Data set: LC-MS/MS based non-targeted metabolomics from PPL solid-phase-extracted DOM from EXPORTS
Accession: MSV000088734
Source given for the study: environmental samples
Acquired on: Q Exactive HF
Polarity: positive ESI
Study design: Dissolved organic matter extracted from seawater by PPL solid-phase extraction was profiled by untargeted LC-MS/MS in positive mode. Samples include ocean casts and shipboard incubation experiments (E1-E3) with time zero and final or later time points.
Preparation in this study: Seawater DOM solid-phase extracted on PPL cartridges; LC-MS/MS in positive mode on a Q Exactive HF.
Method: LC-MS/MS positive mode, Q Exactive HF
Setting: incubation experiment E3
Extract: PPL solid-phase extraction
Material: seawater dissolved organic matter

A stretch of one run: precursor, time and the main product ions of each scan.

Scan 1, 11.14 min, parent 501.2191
**SMALL, 0-15%** 85.9002,141.0385,183.1626,303.3331
**LARGE, 15-100%** 74.0970,217.2566

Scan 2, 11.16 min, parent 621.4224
**SMALL, 0-15%** 147.1857,185.1593
**LARGE, 15-100%** 74.0970,183.1623

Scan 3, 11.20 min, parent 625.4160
**SMALL, 0-15%** 75.1003,147.1855,218.8676,218.8918
**LARGE, 15-100%** 74.0970,183.1624,185.1593

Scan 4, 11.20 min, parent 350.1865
**SMALL, 0-15%** 119.0606,216.8421,303.3369
**LARGE, 15-100%** 74.0970,96.0788,132.0551

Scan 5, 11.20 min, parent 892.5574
**SMALL, 0-15%** 78.0895,147.1852,180.8910,185.1590,217.7674,217.7936,292.2277,294.2243,403.2891,703.8195
**LARGE, 15-100%** 74.0970,183.1622,401.2923

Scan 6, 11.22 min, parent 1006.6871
**SMALL, 0-15%** 183.1626,303.3169,386.2722
**LARGE, 15-100%** 74.0971,459.3616

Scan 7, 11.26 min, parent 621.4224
**SMALL, 0-15%** 147.1856,185.1592
**LARGE, 15-100%** 74.0970,183.1623

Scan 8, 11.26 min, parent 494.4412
**SMALL, 0-15%** 50.0781,57.0706,70.0990,94.0668,196.1815,385.6633
**LARGE, 15-100%** 74.0970

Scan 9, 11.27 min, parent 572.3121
**SMALL, 0-15%** 57.0706,89.0601,96.0788,183.1623,197.1012,205.1443,243.1178,303.3434
**LARGE, 15-100%** 74.0970,132.0551,134.0521,220.0306

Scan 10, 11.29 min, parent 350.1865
**SMALL, 0-15%** 109.0197,158.8603,170.1248,291.8699,303.3380
**LARGE, 15-100%** 74.0970,96.0785,132.0553

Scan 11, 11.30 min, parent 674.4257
**SMALL, 0-15%** 68.0257,105.9482,147.1853,185.1598,349.8351,358.8056
**LARGE, 15-100%** 74.0970,183.1620,219.0776

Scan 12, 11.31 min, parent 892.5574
**SMALL, 0-15%** 147.1854,185.1591,292.2289,303.3260,344.9764,403.2913,542.7770,730.5825
**LARGE, 15-100%** 74.0971,183.1623,401.2951

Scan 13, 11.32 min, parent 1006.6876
**SMALL, 0-15%** 303.3387,386.2718
**LARGE, 15-100%** 74.0970,459.3610

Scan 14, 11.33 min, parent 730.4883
**SMALL, 0-15%** 147.1856,292.2281,294.2258,403.2913
**LARGE, 15-100%** 74.0970,183.1623,185.1593

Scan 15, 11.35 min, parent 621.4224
**SMALL, 0-15%** 147.1857,185.1592
**LARGE, 15-100%** 74.0971,183.1624

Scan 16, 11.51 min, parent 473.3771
**SMALL, 0-15%** 52.9694,57.0706,76.0201,80.9486,80.9529,96.8536,306.6712
**LARGE, 15-100%** 74.0970,357.1471

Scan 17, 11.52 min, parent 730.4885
**SMALL, 0-15%** 147.1855,216.8328,292.2278,303.3172,401.2938,403.2911
**LARGE, 15-100%** 74.0970,183.1623,185.1593

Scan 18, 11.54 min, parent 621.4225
**SMALL, 0-15%** 147.1851,185.1595,193.8053,621.4185
**LARGE, 15-100%** 74.0970,183.1624

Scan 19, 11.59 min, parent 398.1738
**SMALL, 0-15%** 55.0680,74.0969,154.8166,199.0236,217.8438,217.8692
**LARGE, 15-100%** 357.1469

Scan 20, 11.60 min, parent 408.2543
**SMALL, 0-15%** 57.0708,298.2346,310.0608,380.9343
**LARGE, 15-100%** 74.0970,218.1040,335.1662

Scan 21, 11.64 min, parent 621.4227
**SMALL, 0-15%** 147.1859,185.1597,201.1587,219.1007,342.2829,451.4681,568.4514,621.4146
**LARGE, 15-100%** 74.0971,183.1624

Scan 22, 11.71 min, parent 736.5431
**SMALL, 0-15%** 57.0706,327.0775,383.1406,439.2032,495.2657,551.3287,607.3909
**LARGE, 15-100%** 74.0970

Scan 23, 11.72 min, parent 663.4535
**SMALL, 0-15%** 55.0281,147.1168,251.0468,303.3214,495.3522,607.3911
**LARGE, 15-100%** 57.0705,327.0777,383.1405,439.2030,495.2658,551.3281

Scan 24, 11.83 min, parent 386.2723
**SMALL, 0-15%** 163.8000
**LARGE, 15-100%** 57.0705,74.0970

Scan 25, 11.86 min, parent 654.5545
**SMALL, 0-15%** 74.0969,95.9140,167.0325,170.2126,208.0899,240.2528,303.3276,363.1962,634.3563
**LARGE, 15-100%** 375.2985,455.3608,654.5551

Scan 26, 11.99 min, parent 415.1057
**SMALL, 0-15%** 131.8217,146.1302,216.9393,357.1986,398.1737
**LARGE, 15-100%** 80.9483,357.1468

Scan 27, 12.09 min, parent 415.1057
**SMALL, 0-15%** 74.0968,82.9455,303.3296,357.1981,398.1739
**LARGE, 15-100%** 80.9484,357.1470

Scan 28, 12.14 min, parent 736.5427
**SMALL, 0-15%** 57.0708,64.9782,66.0553,192.9808,336.1718,393.2095,439.2075,490.5870,495.2620,551.3245
**LARGE, 15-100%** 74.0970,218.2301,357.1481

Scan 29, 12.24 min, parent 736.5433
**SMALL, 0-15%** 57.0706,64.9778,99.0236,303.3331,439.2037,495.2635
**LARGE, 15-100%** 74.0970,218.1965,357.1449

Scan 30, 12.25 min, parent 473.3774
**SMALL, 0-15%** 52.9586,80.9484,95.8751,108.0004,190.1996
**LARGE, 15-100%** 74.0971,357.1470

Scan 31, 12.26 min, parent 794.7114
**SMALL, 0-15%** 74.0968,90.9772,300.2832,303.3128,303.3449,335.1646,357.1474,575.2974
**LARGE, 15-100%** 216.8510,513.4389,794.7135

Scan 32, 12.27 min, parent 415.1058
**SMALL, 0-15%** 74.0969,82.9453,156.8294,193.0475,303.3204
**LARGE, 15-100%** 80.9486,357.1470

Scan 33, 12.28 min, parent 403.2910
**SMALL, 0-15%** 51.9364,52.9963,62.9824,80.9484,82.9451,90.9771,134.9220,147.1855,183.1627,185.1599,217.9484,286.7735,317.2516
**LARGE, 15-100%** 74.0970

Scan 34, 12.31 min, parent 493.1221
**SMALL, 0-15%** 74.0970,398.1737
**LARGE, 15-100%** 357.1467,413.3241

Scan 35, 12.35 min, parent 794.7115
**SMALL, 0-15%** 76.9670,111.1194
**LARGE, 15-100%** 74.0970,513.4385,794.7112

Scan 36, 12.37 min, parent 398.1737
**SMALL, 0-15%** 69.9201,74.0971,164.9888,201.2574,303.3199,338.6961
**LARGE, 15-100%** 216.7494,216.7751,357.1476

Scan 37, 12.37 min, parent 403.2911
**SMALL, 0-15%** 80.9483,82.9453,90.9770,114.8412,129.9876,183.1631,224.9244
**LARGE, 15-100%** 74.0971

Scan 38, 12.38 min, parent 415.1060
**SMALL, 0-15%** 82.9454,85.0737,90.9773
**LARGE, 15-100%** 80.9483,357.1468

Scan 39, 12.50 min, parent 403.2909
**SMALL, 0-15%** 62.9822,80.9483,82.9453,89.9079,90.9769,129.9874,183.1612,185.1591,374.2163,376.7861
**LARGE, 15-100%** 74.0971

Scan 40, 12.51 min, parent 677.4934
**SMALL, 0-15%** 90.9561,188.9946,307.9841
**LARGE, 15-100%** 74.0970

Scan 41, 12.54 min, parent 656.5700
**SMALL, 0-15%** 52.0037,72.9501,73.0300,74.0970,78.0310,80.9484,81.1127,164.1367,201.8097
**LARGE, 15-100%** 375.2985,457.3757,656.5700

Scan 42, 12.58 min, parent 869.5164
**SMALL, 0-15%** 74.0971,129.9873,303.3115,303.3438,380.7763,513.3306,540.6080,597.9976,707.6429
**LARGE, 15-100%** 216.7487,705.6271

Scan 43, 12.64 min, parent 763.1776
**SMALL, 0-15%** 73.0473,74.0969,82.9454,90.9769,91.0579,167.0556,169.0533,226.9522,227.0423,299.0609,300.0633,301.0595,302.0617
**LARGE, 15-100%** 763.1769

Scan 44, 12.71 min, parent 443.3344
**SMALL, 0-15%** 114.9300,185.0302,285.1792,303.3345,375.2683,385.1801
**LARGE, 15-100%** 443.3358

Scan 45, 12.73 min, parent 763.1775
**SMALL, 0-15%** 73.0475,74.0970,82.9452,90.9770,167.0553,218.9199,223.8299,226.9518,300.0632,301.0603,302.0631,361.0255
**LARGE, 15-100%** 91.0580,763.1788

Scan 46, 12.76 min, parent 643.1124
**SMALL, 0-15%** 73.0547,74.0971,77.8930,90.9768,303.3192,345.9644,371.1126,439.1498,498.8185
**LARGE, 15-100%** 371.1627

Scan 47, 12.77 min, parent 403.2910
**SMALL, 0-15%** 82.9454,90.9772,183.1620,191.0275,214.9778,303.3170,364.2766
**LARGE, 15-100%** 74.0970,80.9484,218.8348

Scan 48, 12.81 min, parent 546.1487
**SMALL, 0-15%** 74.0969,90.9771,129.9875
**LARGE, 15-100%** 371.1627

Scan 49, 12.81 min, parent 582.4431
**SMALL, 0-15%** 57.0706,204.0163,303.3274,582.4515
**LARGE, 15-100%** 74.0971

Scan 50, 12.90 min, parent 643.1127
**SMALL, 0-15%** 69.0757,74.0971,90.9770,158.9634,239.0937,263.0153,303.3219,430.8092,439.1496
**LARGE, 15-100%** 371.1631

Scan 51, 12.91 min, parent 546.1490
**SMALL, 0-15%** 74.0973,129.9884,160.1209,253.0497,255.8978,303.3132,303.3475,324.3164,326.8498
**LARGE, 15-100%** 371.1627

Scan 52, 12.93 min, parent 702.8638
**SMALL, 0-15%** 58.9604,76.8849,156.1741,260.2634,303.3318,312.9048,507.3205,517.9135
**LARGE, 15-100%** 90.9771,129.9874,158.9642,217.2104,226.9518,371.1615

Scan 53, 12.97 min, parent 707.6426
**SMALL, 0-15%** 74.0970,179.1959,184.9256
**LARGE, 15-100%** 707.6414

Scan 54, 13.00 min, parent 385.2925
**SMALL, 0-15%** 74.0970,96.1202,303.3415,347.2376
**LARGE, 15-100%** 216.8472,385.2941

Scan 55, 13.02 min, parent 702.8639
**SMALL, 0-15%** 156.1745,192.0659,265.9625,303.3262,362.9301,465.3486
**LARGE, 15-100%** 90.9771,129.9872,158.9642,226.9515,371.1625

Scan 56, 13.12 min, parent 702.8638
**SMALL, 0-15%** 69.9435,74.0973,76.1000,80.9486,129.9880,136.8624,223.1506
**LARGE, 15-100%** 90.9772,158.9640,226.9516,371.1624

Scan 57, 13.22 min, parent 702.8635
**SMALL, 0-15%** 74.0970,80.9485,129.9872,159.1277,194.2097,206.0764,269.0209,303.3447,304.9748,362.9228
**LARGE, 15-100%** 90.9771,158.9641,226.9515,371.1628

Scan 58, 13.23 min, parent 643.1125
**SMALL, 0-15%** 61.8997,72.0966,74.0969,90.9770,103.9287,112.9710,283.0294,303.3298,412.1866,439.1508,628.7298
**LARGE, 15-100%** 216.8934,371.1624

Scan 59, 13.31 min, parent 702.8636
**SMALL, 0-15%** 74.0970,80.9481,89.0600,129.9876,265.9637,303.3457,362.9278,373.1584,377.3033,428.8831
**LARGE, 15-100%** 90.9771,158.9642,226.9514,371.1632

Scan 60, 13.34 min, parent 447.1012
**SMALL, 0-15%** 90.9771,303.3397,352.1514
**LARGE, 15-100%** 142.9386,311.1263

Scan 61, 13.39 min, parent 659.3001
**SMALL, 0-15%** 142.9382,168.9349
**LARGE, 15-100%** 311.1265,371.1626

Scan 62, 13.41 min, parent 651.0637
**SMALL, 0-15%** 74.0972,92.9896,158.9646,186.2139,220.1308,226.9510,377.6684,541.9866
**LARGE, 15-100%** 90.9771,142.9385,311.1261,379.1139

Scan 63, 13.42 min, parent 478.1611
**SMALL, 0-15%** 62.9823,80.9485,90.9772,119.8708,153.8062,162.8305,182.7788,257.9846,303.3377,311.1272
**LARGE, 15-100%** 371.1632

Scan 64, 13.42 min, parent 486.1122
**SMALL, 0-15%** 90.9766,194.9559,289.2391,303.3207,406.9260
**LARGE, 15-100%** 62.9823,129.9878,142.9384,218.2697,311.1264

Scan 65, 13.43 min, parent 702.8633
**SMALL, 0-15%** 61.9485,62.9824,140.9816,172.9047,303.3370,419.9725
**LARGE, 15-100%** 74.0970,90.9771,129.9880,158.9642,226.9517,371.1622

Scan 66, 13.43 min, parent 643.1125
**SMALL, 0-15%** 64.0327,74.0969,82.9454,90.9771,218.7748,303.3282,311.1258,347.3069,439.1480,603.2676,604.6789
**LARGE, 15-100%** 371.1624

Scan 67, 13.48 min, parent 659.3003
**SMALL, 0-15%** 74.0968,142.9384,290.7605,474.3126
**LARGE, 15-100%** 311.1278,371.1625

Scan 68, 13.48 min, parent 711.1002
**SMALL, 0-15%** 74.0971,90.9770,311.1269,412.1897,475.8756,489.2023,613.3822
**LARGE, 15-100%** 371.1633,439.1497

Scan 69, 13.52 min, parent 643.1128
**SMALL, 0-15%** 74.0970,90.9772,166.7961,215.0123,303.3436,304.2312,371.2161,412.1897,439.1514,490.5851
**LARGE, 15-100%** 371.1630

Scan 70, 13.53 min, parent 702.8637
**SMALL, 0-15%** 71.0478,74.0970,89.0602,129.9879,303.7253,362.9229
**LARGE, 15-100%** 90.9771,158.9641,226.9515,371.1624

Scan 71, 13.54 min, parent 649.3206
**SMALL, 0-15%** 74.0970,142.9385,149.0347,190.2060,205.1778,303.3303,388.0490
**LARGE, 15-100%** 529.3696,649.3223

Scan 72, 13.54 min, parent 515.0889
**SMALL, 0-15%** 58.0733,60.0929,90.9771,167.9916
**LARGE, 15-100%** 142.9385,311.1261

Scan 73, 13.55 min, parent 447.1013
**SMALL, 0-15%** 68.0144,74.0972,90.9769,106.9512,120.8633,352.1522
**LARGE, 15-100%** 142.9386,311.1263

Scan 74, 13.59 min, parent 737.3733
**SMALL, 0-15%** 74.0970,81.9282,81.9329,142.9382,171.1490,239.0869,303.3150,596.8242,683.1177
**LARGE, 15-100%** 617.4245,737.3727

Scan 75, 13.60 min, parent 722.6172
**SMALL, 0-15%** 64.0401,74.0970,123.0743,154.1222,186.1499,212.8547,213.9200,238.8010
**LARGE, 15-100%** 441.3445,443.3616,722.6179

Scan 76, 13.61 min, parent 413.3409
**SMALL, 0-15%** 57.0706,59.0294,80.9485,82.9455,90.9771,123.0646,123.0849,303.3377
**LARGE, 15-100%** 74.0971,372.1678

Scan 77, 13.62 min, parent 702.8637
**SMALL, 0-15%** 56.9878,79.9228,129.9879,226.9760,294.9378,303.3085,303.3456,362.9270,549.8044
**LARGE, 15-100%** 90.9771,158.9642,216.9486,226.9515,371.1646

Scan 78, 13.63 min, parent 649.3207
**SMALL, 0-15%** 74.0967,142.9394,154.1239,186.1496,303.3376
**LARGE, 15-100%** 216.7628,529.3718,649.3224

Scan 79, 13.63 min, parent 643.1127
**SMALL, 0-15%** 74.0971,82.0658,90.9773,158.9646,231.1783,371.1208,371.2167,412.1917,439.1492
**LARGE, 15-100%** 371.1630

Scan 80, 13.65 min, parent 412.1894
**SMALL, 0-15%** 64.9160,80.9485,82.9454,90.9772,158.9638,218.9195,303.3250,337.7291,344.1359,371.2170,412.1884
**LARGE, 15-100%** 371.1628

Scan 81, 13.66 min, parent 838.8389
**SMALL, 0-15%** 74.0970,112.1115,129.9877,265.9612,318.8495,650.0063
**LARGE, 15-100%** 90.9773,158.9644,226.9514,362.9267,371.1629

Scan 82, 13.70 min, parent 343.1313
**SMALL, 0-15%** 54.9118,70.0357,81.0759,90.9770,241.8634,303.3176,315.9881
**LARGE, 15-100%** 80.9485,217.1075,343.1313

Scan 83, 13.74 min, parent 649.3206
**SMALL, 0-15%** 51.9338,79.0037,303.3147,436.8423
**LARGE, 15-100%** 218.1305,529.3699,649.3177

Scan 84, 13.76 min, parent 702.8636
**SMALL, 0-15%** 129.9875,221.8604,294.9393,355.1513,362.9271
**LARGE, 15-100%** 90.9771,158.9641,226.9514,371.1635

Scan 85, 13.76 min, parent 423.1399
**SMALL, 0-15%** 74.0969,162.0459,218.9198,226.9510
**LARGE, 15-100%** 82.9454,90.9770,142.9387,158.9633,355.1524

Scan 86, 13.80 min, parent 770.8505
**SMALL, 0-15%** 129.9873,293.7771,294.9426,362.9257,565.5391,632.4726,759.1689
**LARGE, 15-100%** 90.9772,158.9642,226.9518,371.1624

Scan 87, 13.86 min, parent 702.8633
**SMALL, 0-15%** 50.9566,63.0300,80.9483,89.0602,129.9874,170.7909,217.9034,265.9620,355.1522,590.1341
**LARGE, 15-100%** 90.9771,158.9641,226.9513,371.1634

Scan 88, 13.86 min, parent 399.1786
**SMALL, 0-15%** 98.0971,172.8691,218.9628,267.8206,301.2055,319.2220
**LARGE, 15-100%** 142.9386,399.1788

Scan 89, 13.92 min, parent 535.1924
**SMALL, 0-15%** 51.9105,62.9824,142.9382,467.3156
**LARGE, 15-100%** 198.9649,242.9544,311.0893,355.0792,399.1784,467.2050

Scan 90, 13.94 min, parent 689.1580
**SMALL, 0-15%** 98.9184,220.1873,220.2101,224.1048,226.9505,356.8310,389.6572
**LARGE, 15-100%** 90.9769,371.1625,689.1589

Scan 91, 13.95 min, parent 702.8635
**SMALL, 0-15%** 80.9484,82.9454,294.9387,303.3135,303.3479,362.9265,385.1793
**LARGE, 15-100%** 90.9771,158.9640,226.9515
